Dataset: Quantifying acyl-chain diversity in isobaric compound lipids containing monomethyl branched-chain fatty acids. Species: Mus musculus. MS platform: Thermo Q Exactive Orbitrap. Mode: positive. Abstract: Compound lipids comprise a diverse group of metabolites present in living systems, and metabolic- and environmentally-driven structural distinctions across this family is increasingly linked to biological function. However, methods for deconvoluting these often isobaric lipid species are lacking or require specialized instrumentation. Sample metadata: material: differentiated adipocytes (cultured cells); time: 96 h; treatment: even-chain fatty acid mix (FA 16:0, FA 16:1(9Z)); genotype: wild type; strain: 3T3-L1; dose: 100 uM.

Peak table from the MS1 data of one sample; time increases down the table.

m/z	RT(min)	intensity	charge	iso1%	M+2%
810.5387	19.65	2.5e5	1	39	-
533.4554	19.65	2.1e5	-	-	-
1524.0979	19.65	1.7e5	-	-	-
788.5552	19.66	1.1e6	1	54	-
513.5360	19.68	2.2e6	1	37	6
531.5466	19.68	1.2e6	1	37	7
818.5651	19.68	9.9e5	1	47	-
694.6334	19.68	5.9e5	1	46	-
1538.1478	19.68	4.5e5	1	113	-
800.5765	19.68	4.1e5	1	45	-
329.0043	19.68	1.8e5	-	-	-
512.5290	19.68	1.7e5	-	-	-
822.5985	19.69	2.1e6	1	49	13
692.5574	19.69	1.4e6	1	42	12
728.5213	19.69	9.9e5	1	42	-
610.1828	19.69	8.7e5	1	57	41
814.5715	19.69	8.0e5	1	47	-
1494.0778	19.69	4.5e5	1	95	-
553.5285	19.69	4.0e5	1	38	-
826.5941	19.69	3.4e5	1	39	-
1516.0672	19.69	2.5e5	1	120	-
850.6504	19.69	2.1e5	-	-	-
1497.0497	19.69	1.8e5	1	75	-
770.5080	19.71	2.4e6	1	51	-
506.4924	19.71	1.0e6	1	38	-
818.6035	19.71	6.4e5	1	74	-
524.5027	19.71	5.5e5	1	38	-
800.5181	19.71	4.3e5	1	54	18
849.6482	19.71	1.8e5	-	-	-
1147.3261	19.72	6.0e5	1	83	54
780.6108	19.72	4.9e5	1	46	-
844.5795	19.72	2.2e5	1	53	-
796.5262	19.73	1.0e6	1	46	-
435.3209	19.73	5.8e5	-	-	-
438.3477	19.73	5.6e5	-	-	-
803.5417	19.73	4.9e5	-	-	-
1146.3259	19.73	4.7e5	-	-	-
792.4918	19.73	3.5e5	1	49	15
415.2718	19.73	2.7e5	-	-	-
422.3256	19.75	5.9e5	-	-	-
391.2567	19.75	2.6e5	-	-	-
624.5191	19.75	2.1e5	-	-	-
720.4930	19.76	3.8e5	-	-	-
452.3632	19.76	1.9e5	-	-	-
615.5336	19.78	2.3e6	1	44	12
536.5030	19.78	1.5e6	1	28	5
656.5233	19.78	1.2e6	1	46	13
596.4877	19.78	9.1e5	1	43	-
702.5865	19.78	8.5e5	1	38	11
724.5678	19.78	8.3e5	1	38	-
875.5633	19.78	5.2e5	1	35	-
554.5133	19.78	4.2e5	1	29	-
540.5340	19.78	3.6e5	1	26	-
892.5901	19.78	3.4e5	1	45	-
546.4848	19.78	3.1e5	1	36	-
469.3281	19.78	2.9e5	-	-	-
484.5080	19.78	2.5e5	-	-	-
341.3042	19.78	2.4e5	-	-	-
534.4506	19.78	2.4e5	-	-	-
339.2886	19.78	2.1e5	-	-	-
601.4426	19.78	1.7e5	-	-	-
740.5550	19.79	2.5e6	1	44	-
762.5262	19.79	1.9e6	1	46	-
738.5397	19.79	1.3e6	1	42	-
743.6059	19.79	1.1e6	-	-	-
678.5052	19.79	1.1e6	1	45	-
576.4951	19.79	7.4e5	1	32	-
661.4789	19.79	6.2e5	1	41	-
370.3540	19.79	6.0e5	-	-	-
838.5578	19.79	5.4e5	1	58	-
606.5085	19.79	3.4e5	1	63	-
820.5808	19.79	3.2e5	1	39	-
430.3788	19.79	2.0e5	-	-	-
983.8748	19.79	1.9e5	-	-	-
711.5647	19.81	2.3e6	1	44	11
816.5861	19.81	1.6e6	1	48	-
790.5704	19.81	1.5e6	1	50	-
236.0832	19.81	7.2e5	-	-	-
757.5546	19.81	6.1e5	-	-	-
611.4642	19.81	2.8e5	-	-	-
897.5456	19.81	2.7e5	1	44	-
682.5595	19.81	2.1e5	-	-	-
392.1151	19.81	1.7e5	-	-	-
792.5519	19.82	2.0e6	1	45	-
799.6019	19.82	1.3e6	-	-	-
603.5333	19.82	8.2e5	1	37	-
625.5175	19.82	7.7e5	1	46	-
812.5445	19.82	6.7e5	1	55	-
704.5531	19.82	5.8e5	1	67	-
758.5102	19.82	3.9e5	1	43	-
686.5109	19.82	3.1e5	-	-	-
1532.0668	19.82	2.9e5	-	-	-
706.4947	19.83	2.2e6	-	-	-
369.3507	19.83	1.9e6	-	-	-
820.6197	19.83	1.2e6	1	47	-
860.6118	19.83	5.3e5	1	80	-
495.2647	19.83	4.4e5	-	-	-
532.5083	19.83	3.3e5	-	-	-
613.5545	19.83	2.1e5	-	-	-
512.5392	19.83	2.0e5	-	-	-
327.0773	19.85	2.4e6	1	22	-
726.5030	19.85	2.4e6	1	39	-
778.5894	19.85	2.3e6	1	59	55
754.5721	19.85	2.2e6	1	50	-
707.4924	19.85	2.1e6	-	-	-
1342.9252	19.85	1.6e6	1	87	47
694.4955	19.85	1.6e6	1	42	-
607.3895	19.85	1.2e6	1	58	-
383.1397	19.85	9.9e5	1	26	-
714.5871	19.85	9.9e5	1	54	-
439.2024	19.85	6.8e5	1	37	-
822.5386	19.85	5.1e5	1	48	-
721.5075	19.85	4.8e5	-	-	-
1470.0485	19.85	4.2e5	1	88	-
753.5231	19.85	3.9e5	-	-	-
1325.8986	19.85	3.9e5	1	117	-
712.5273	19.85	3.8e5	1	43	-
804.5895	19.85	3.3e5	-	-	-
701.4082	19.85	2.8e5	-	-	-
550.5185	19.85	2.5e5	-	-	-
534.5233	19.85	2.5e5	-	-	-
251.0461	19.85	1.8e5	-	-	-
703.5742	19.85	1.7e5	-	-	-
856.5804	19.86	2.0e6	1	52	22
563.5024	19.86	1.9e6	1	40	-
589.5184	19.86	6.4e5	1	21	-
696.5748	19.86	6.3e5	1	39	-
1408.0334	19.86	4.6e5	-	-	-
787.5526	19.86	3.3e5	-	-	-
748.4859	19.86	2.8e5	-	-	-
591.5339	19.88	5.2e5	-	-	-
708.5745	19.88	4.9e5	1	46	-
805.6402	19.88	2.8e5	-	-	-
1434.0484	19.88	2.7e5	1	95	-
776.5183	19.89	7.4e5	1	56	-
1428.0390	19.89	5.7e5	1	88	59
613.5177	19.89	5.5e5	-	-	-
1454.0564	19.89	5.2e5	1	81	-
629.5491	19.89	3.3e5	-	-	-
768.4906	19.89	3.1e5	-	-	-
1534.1128	19.89	2.8e5	-	-	-
1448.0461	19.91	7.9e5	1	72	50
1478.0595	19.91	3.6e5	1	101	104
746.5092	19.92	2.4e6	1	52	14
696.4932	19.92	7.8e5	1	44	-
364.2603	19.92	5.3e5	-	-	-
484.2813	19.92	5.0e5	1	38	-
1398.0303	19.92	4.3e5	-	-	-
361.2727	19.92	3.6e5	-	-	-
1400.0368	19.92	2.8e5	-	-	-
434.2657	19.92	2.3e5	-	-	-
780.5523	19.93	1.6e6	1	49	-
1474.0608	19.93	6.7e5	1	136	46
825.6475	19.93	5.2e5	1	42	-
533.4918	19.93	4.0e5	1	44	-
609.5233	19.93	3.7e5	1	42	-
266.2836	19.93	3.5e5	-	-	-
1424.0490	19.93	3.3e5	1	117	51
733.6443	19.93	2.8e5	-	-	-
837.6470	19.93	2.7e5	-	-	-
1504.0711	19.93	2.5e5	1	105	-
819.6084	19.93	2.3e5	-	-	-
775.6311	19.93	1.9e5	-	-	-
772.5249	19.95	2.0e6	1	50	-
1484.1036	19.95	1.5e6	1	89	43
1458.0883	19.95	7.8e5	1	112	69
719.6056	19.95	7.4e5	1	51	-
1434.0888	19.95	3.7e5	1	105	46
1500.0769	19.95	3.7e5	1	109	-
391.3098	19.95	2.6e5	-	-	-
851.6609	19.95	2.4e5	-	-	-
776.5569	19.96	2.4e6	1	58	-
1468.1300	19.96	1.2e6	1	81	39
1510.1201	19.96	9.3e5	1	109	46
793.5906	19.96	4.6e5	-	-	-
1506.0778	19.96	4.1e5	1	108	78
1409.0756	19.96	2.1e5	-	-	-
1532.0971	19.98	4.4e5	1	76	-
1545.1646	19.98	2.7e5	-	-	-
1518.1395	19.98	2.4e5	-	-	-
890.6575	19.98	1.8e5	-	-	-
556.4925	19.99	1.4e6	1	35	-
521.4554	19.99	7.6e5	1	45	-
632.5231	19.99	5.1e5	-	-	-
285.2416	19.99	4.0e5	-	-	-
561.4485	19.99	3.6e5	-	-	-
1536.1313	19.99	3.5e5	1	89	-
1516.1253	19.99	3.5e5	-	-	-
539.4672	19.99	2.3e5	-	-	-
822.6002	20.01	5.6e5	1	57	-
591.5345	20.01	4.5e5	-	-	-
824.5544	20.01	3.0e5	-	-	-
1464.1324	20.01	2.6e5	-	-	-
1550.1870	20.01	2.2e5	-	-	-
783.6069	20.01	2.1e5	-	-	-
798.5395	20.02	1.3e6	-	-	-
760.6969	20.02	6.9e5	-	-	-
783.0685	20.02	5.7e5	-	-	-
1175.8612	20.02	3.6e5	2	71	-
756.5895	20.04	7.8e5	1	39	-
795.5701	20.04	5.3e5	-	-	-
1568.1549	20.04	4.1e5	1	130	-
676.5263	20.04	3.6e5	-	-	-
552.5705	20.04	3.4e5	-	-	-
610.5397	20.04	3.1e5	-	-	-
1529.1397	20.04	2.8e5	-	-	-
587.4639	20.05	1.1e6	1	54	-
753.5901	20.05	1.1e6	1	52	20
565.4819	20.05	9.8e5	1	53	-
800.6069	20.05	3.9e5	-	-	-
658.5396	20.05	2.5e5	-	-	-
703.5417	20.05	1.9e5	-	-	-
219.9202	20.05	1.9e5	-	-	-
603.4372	20.05	1.7e5	-	-	-
1542.1428	20.07	1.4e6	1	106	50
1491.1833	20.07	9.1e5	1	87	60
799.5423	20.07	7.3e5	1	44	-
780.5874	20.07	6.3e5	1	41	-
1162.3553	20.07	5.2e5	2	94	-
850.5526	20.07	4.5e5	1	54	-
778.5674	20.07	4.3e5	1	53	-
220.7005	20.07	4.0e5	-	-	-
844.6388	20.07	2.7e5	-	-	-
626.6597	20.07	2.6e5	-	-	-
1592.1563	20.08	2.5e5	1	100	-
283.2258	20.08	2.1e5	-	-	-
768.5515	20.09	2.2e6	1	61	-
753.5566	20.09	7.7e5	-	-	-
1596.1918	20.09	4.5e5	1	104	67
1502.1118	20.09	2.8e5	1	91	-
1222.3438	20.11	6.0e5	1	56	30
1552.1275	20.11	5.8e5	1	87	55
1221.3447	20.11	4.5e5	-	-	-
1220.3431	20.11	3.6e5	-	-	-
666.6387	20.11	3.3e5	-	-	-
728.5517	20.11	2.6e5	-	-	-
1575.1144	20.11	2.5e5	-	-	-
1621.1950	20.11	2.3e5	-	-	-
339.2885	20.11	2.0e5	-	-	-
820.6416	20.12	1.4e6	1	54	-
762.5434	20.12	9.4e5	1	53	-
906.6055	20.12	3.4e5	1	52	-
523.5186	20.12	2.5e5	-	-	-
391.3043	20.12	2.4e5	-	-	-
629.5492	20.14	2.3e6	1	46	11
814.5330	20.14	9.7e5	1	46	-
783.6341	20.14	5.1e5	-	-	-
889.5790	20.14	4.3e5	1	49	-
584.4887	20.14	2.6e5	-	-	-
732.5868	20.15	2.5e6	1	51	11
738.5421	20.15	1.9e6	1	44	-
610.5030	20.15	1.4e6	1	40	12
816.6076	20.15	9.2e5	1	42	-
858.5969	20.15	3.8e5	1	69	-
842.6238	20.15	3.3e5	1	47	-
758.6037	20.15	2.9e5	1	48	-
734.5099	20.15	2.8e5	1	61	-
644.5233	20.15	2.5e5	-	-	-
750.5562	20.17	1.3e6	1	47	-
625.6229	20.17	5.7e5	1	41	-
264.2679	20.17	4.5e5	1	23	-
950.7771	20.17	4.3e5	1	60	-
582.5559	20.17	3.7e5	-	-	-
911.5608	20.17	3.2e5	1	63	-
639.6387	20.17	3.0e5	1	51	-
611.6064	20.17	2.8e5	1	45	-
638.5345	20.17	2.8e5	1	40	-
754.5671	20.17	2.6e5	1	39	-
764.5203	20.17	2.5e5	1	56	-
576.4742	20.17	2.5e5	1	42	-
1098.0123	20.17	1.8e5	1	83	-
502.4972	20.17	1.8e5	-	-	-
615.4589	20.17	1.7e5	-	-	-
684.2020	20.20	1.9e6	1	65	45
776.5574	20.20	7.6e5	1	48	-
584.5603	20.20	6.9e5	1	37	-
722.5048	20.20	4.0e5	-	-	-
692.5213	20.21	8.1e5	1	39	13
779.6027	20.21	5.8e5	1	53	-
613.4795	20.21	4.8e5	1	46	-
780.5528	20.21	3.0e5	1	51	-
696.6489	20.22	8.7e5	1	49	17
608.5240	20.22	7.6e5	1	45	10
772.5242	20.24	5.7e5	1	50	-
788.5178	20.24	1.8e5	1	59	-
766.5338	20.25	1.6e6	1	50	-
789.6095	20.25	8.4e5	1	14	-
824.6145	20.25	8.0e5	1	53	15
790.5709	20.25	7.8e5	1	46	13
762.4982	20.25	3.6e5	1	60	-
782.6039	20.25	2.6e5	-	-	-
824.5550	20.25	2.6e5	1	45	-
786.5239	20.25	2.0e5	-	-	-
845.6742	20.25	1.7e5	-	-	-
820.5827	20.27	8.4e5	1	60	-
756.5526	20.27	6.4e5	1	54	-
603.5338	20.27	4.5e5	1	46	-
818.6037	20.27	4.3e5	1	55	-
1462.0825	20.27	3.8e5	1	96	42
816.5854	20.27	2.5e5	1	40	-
1484.0651	20.27	2.1e5	1	113	-
786.6753	20.27	1.8e5	-	-	-
748.5251	20.27	1.8e5	1	60	-
728.6022	20.28	1.4e6	1	47	13
577.5183	20.28	1.4e6	1	42	9
710.5918	20.28	9.0e5	1	40	14
751.5901	20.28	6.5e5	1	43	-
819.6573	20.28	4.1e5	-	-	-
1458.0511	20.28	2.8e5	1	86	43
548.5394	20.28	2.0e5	1	45	-
546.5237	20.30	6.6e5	1	42	-
1436.0682	20.30	5.0e5	1	95	39
564.5341	20.30	4.5e5	1	59	-
632.5239	20.30	3.0e5	1	42	-
658.5399	20.30	2.2e5	1	34	-
756.4949	20.30	1.9e5	1	58	-
848.6146	20.30	1.7e5	-	-	-
1486.0821	20.31	1.1e6	1	96	44
1508.0648	20.31	5.5e5	1	84	41
1512.0989	20.31	3.3e5	1	90	58
805.6420	20.31	3.0e5	1	46	-
855.6575	20.31	2.8e5	1	60	-
784.6283	20.31	2.7e5	-	-	-
506.4194	20.31	2.4e5	-	-	-
714.5425	20.33	9.8e5	1	44	-
627.5340	20.33	8.7e5	1	46	-
1536.0971	20.33	7.8e5	1	85	48
1558.0810	20.33	3.4e5	1	115	-
862.6310	20.33	2.6e5	1	54	-
438.3477	20.34	5.3e5	1	13	-
869.6725	20.34	3.8e5	1	50	-
809.6499	20.34	3.6e5	1	47	18
806.5085	20.34	2.6e5	1	56	-
710.5090	20.34	2.6e5	1	60	-
423.3289	20.34	1.8e5	-	-	-
812.5157	20.35	4.2e5	1	42	-
816.5503	20.35	4.2e5	1	62	14
760.5267	20.35	3.6e5	1	42	-
822.6353	20.35	3.1e5	1	48	-
836.6145	20.37	1.4e6	1	48	-
733.6208	20.37	1.2e6	1	47	13
549.4484	20.37	2.3e5	1	27	-
786.5391	20.37	2.3e5	-	-	-
755.6013	20.37	1.8e5	-	-	-
624.2344	20.37	1.8e5	1	60	-
796.6186	20.38	1.9e6	1	57	7
822.5965	20.40	5.2e5	1	53	-
1542.1467	20.40	2.1e5	1	101	62
858.5974	20.40	1.7e5	1	76	-
740.5548	20.41	1.7e6	1	41	-
605.5497	20.41	3.7e5	1	53	-
965.7387	20.41	2.0e5	-	-	-
706.5356	20.41	1.7e5	-	-	-
570.5082	20.43	2.4e6	1	40	9
535.4713	20.43	1.2e6	1	37	8
812.5575	20.43	1.0e6	1	43	27
834.5965	20.43	9.8e5	1	63	-
1548.1959	20.43	7.4e5	1	95	45
299.2573	20.43	6.5e5	1	20	-
864.5693	20.43	5.4e5	1	43	17
792.5874	20.43	3.5e5	1	68	-
591.4387	20.43	3.3e5	1	39	-
820.6187	20.43	3.2e5	1	52	-
646.5395	20.43	2.8e5	1	38	-
1492.1652	20.43	2.1e5	1	93	-
881.5577	20.43	1.8e5	1	50	-
766.5719	20.44	1.1e6	1	52	-
797.0817	20.44	4.6e5	-	-	-
783.5711	20.44	4.0e5	-	-	-
854.5395	20.44	2.8e5	1	56	41
553.4821	20.44	2.8e5	1	50	-
1570.1763	20.44	2.7e5	1	88	-
601.4793	20.46	2.2e6	1	42	7
311.2573	20.46	1.1e6	1	21	-
561.4873	20.46	8.6e5	1	40	-
325.2729	20.46	6.8e5	1	18	-
1294.3642	20.46	3.5e5	1	113	-
767.5365	20.46	3.0e5	-	-	-
579.4975	20.46	2.9e5	1	43	-
540.5339	20.47	8.8e5	1	44	9
617.4530	20.47	3.3e5	1	41	-
624.5552	20.47	2.1e5	1	32	-
794.6038	20.48	1.4e6	1	52	-
745.6213	20.48	1.3e6	-	-	-
778.5713	20.48	9.8e5	1	52	-
767.6063	20.48	2.2e5	-	-	-
816.5874	20.48	1.7e5	-	-	-
791.5616	20.48	1.7e5	-	-	-
778.5337	20.50	3.8e5	1	70	-
824.6145	20.50	3.8e5	1	60	-
774.5420	20.51	1.3e6	1	46	-
572.4874	20.51	2.9e5	-	-	-
827.6637	20.51	1.7e5	1	69	-
598.5032	20.53	2.5e6	1	40	9
776.5568	20.53	2.5e6	1	56	-
596.6083	20.53	2.2e6	1	41	10
282.2783	20.53	2.2e6	1	19	-
748.5241	20.53	2.0e6	1	48	10
768.5856	20.53	1.6e6	1	48	-
581.5718	20.53	1.0e6	-	-	-
